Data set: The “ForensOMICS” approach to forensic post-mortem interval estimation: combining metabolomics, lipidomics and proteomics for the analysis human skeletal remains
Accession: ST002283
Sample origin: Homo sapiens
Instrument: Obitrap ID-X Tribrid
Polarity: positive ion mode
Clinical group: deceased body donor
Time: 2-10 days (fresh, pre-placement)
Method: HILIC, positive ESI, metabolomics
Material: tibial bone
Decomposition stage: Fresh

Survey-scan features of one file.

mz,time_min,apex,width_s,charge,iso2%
426.234,3.40,7.3e4,6,-,-
443.261,3.40,7.1e4,5,-,-
534.386,3.40,6.9e4,7,-,-
410.239,3.40,6.8e4,7,-,-
254.159,3.40,6.4e4,5,-,-
228.133,3.41,4.1e5,4,1,-
231.083,3.41,3.6e5,5,-,-
250.115,3.41,3.3e5,5,1,-
513.386,3.41,2.7e5,27,-,-
813.571,3.41,2.7e5,17,2,-
115.086,3.41,2.5e5,5,-,-
777.542,3.41,1.9e5,28,-,-
594.443,3.41,1.9e5,28,-,-
948.716,3.41,1.8e5,6,-,-
799.555,3.41,1.5e5,19,2,-
858.098,3.41,1.4e5,19,-,-
184.096,3.41,1.4e5,5,-,-
137.107,3.41,1.1e5,3,-,-
879.609,3.41,1.1e5,14,-,-
836.587,3.41,1.1e5,23,-,-
539.382,3.41,9.3e4,17,-,-
865.594,3.41,9.0e4,4,2,-
286.186,3.41,8.7e4,4,-,-
593.087,3.41,7.8e4,17,-,-
458.260,3.41,7.1e4,5,-,-
298.175,3.41,6.0e4,4,-,-
149.107,3.41,5.9e4,5,-,-
185.128,3.41,5.7e4,12,-,-
342.165,3.41,5.7e4,5,-,-
429.245,3.41,5.6e4,6,-,-
756.532,3.42,1.0e5,13,-,-
563.736,3.42,9.3e4,17,-,-
231.170,3.42,9.2e4,5,-,-
154.097,3.42,6.2e4,6,-,-
264.125,3.42,5.6e4,5,-,-
144.101,3.44,1.2e5,5,-,-
373.208,3.44,8.0e4,8,-,-
272.160,3.45,2.4e5,7,1,-
184.107,3.45,1.2e5,6,-,-
294.141,3.46,2.3e5,6,-,-
548.392,3.46,2.1e5,21,-,-
328.149,3.46,1.9e5,6,1,-
255.133,3.46,1.3e5,4,-,-
167.081,3.46,9.7e4,6,-,-
350.131,3.46,7.3e4,7,-,-
554.392,3.46,6.6e4,9,-,-
554.831,3.46,6.4e4,3,-,-
118.122,3.47,3.7e5,5,-,-
102.055,3.47,2.7e5,2,-,-
131.081,3.47,1.1e5,6,-,-
453.343,3.47,1.1e5,7,1,-
170.092,3.47,6.2e4,5,-,-
213.123,3.48,3.3e5,10,1,-
265.117,3.48,2.9e5,5,1,-
229.098,3.48,2.2e5,4,-,-
287.099,3.48,1.7e5,5,-,-
251.080,3.48,1.3e5,3,-,-
114.054,3.48,1.0e5,6,-,-
121.039,3.48,1.0e5,5,-,-
287.159,3.48,9.2e4,5,-,-
324.116,3.49,3.0e5,5,1,-
655.879,3.49,1.0e5,3,-,-
280.128,3.49,7.2e4,5,-,-
246.977,3.49,7.0e4,5,-,-
596.376,3.49,6.8e4,7,-,-
216.159,3.49,6.3e4,9,-,-
337.186,3.49,6.2e4,11,-,-
282.144,3.50,3.1e5,6,1,-
311.134,3.50,1.5e5,6,-,-
283.212,3.50,1.4e5,6,-,-
511.286,3.50,6.0e4,5,-,-
302.134,3.51,3.2e5,6,1,-
111.091,3.51,2.3e5,7,-,-
227.102,3.51,1.6e5,6,-,-
142.097,3.51,1.1e5,4,-,-
254.149,3.51,1.0e5,6,-,-
138.066,3.51,1.0e5,5,-,-
555.312,3.51,6.3e4,7,-,-
276.170,3.52,1.7e5,6,1,-
528.312,3.53,1.4e5,6,1,-
199.107,3.53,8.2e4,8,-,-
689.992,3.55,3.2e5,27,-,-
266.111,3.55,1.0e5,19,-,-
705.010,3.55,9.7e4,6,-,-
102.110,3.55,7.4e4,3,-,-
511.326,3.55,7.1e4,10,-,-
771.049,3.55,6.6e4,6,-,-
389.257,3.55,6.4e4,6,-,-
113.107,3.55,5.5e4,14,-,-
295.137,3.56,3.5e5,8,1,-
273.155,3.56,1.9e5,6,-,-
314.170,3.56,9.6e4,13,-,-
231.169,3.56,8.7e4,5,-,-
140.070,3.56,8.5e4,10,-,-
343.160,3.56,7.9e4,4,-,-
270.108,3.56,7.5e4,14,-,-
318.213,3.56,7.3e4,4,-,-
179.970,3.56,6.8e4,5,-,-
521.334,3.56,6.5e4,30,-,-
331.208,3.56,6.5e4,7,-,-
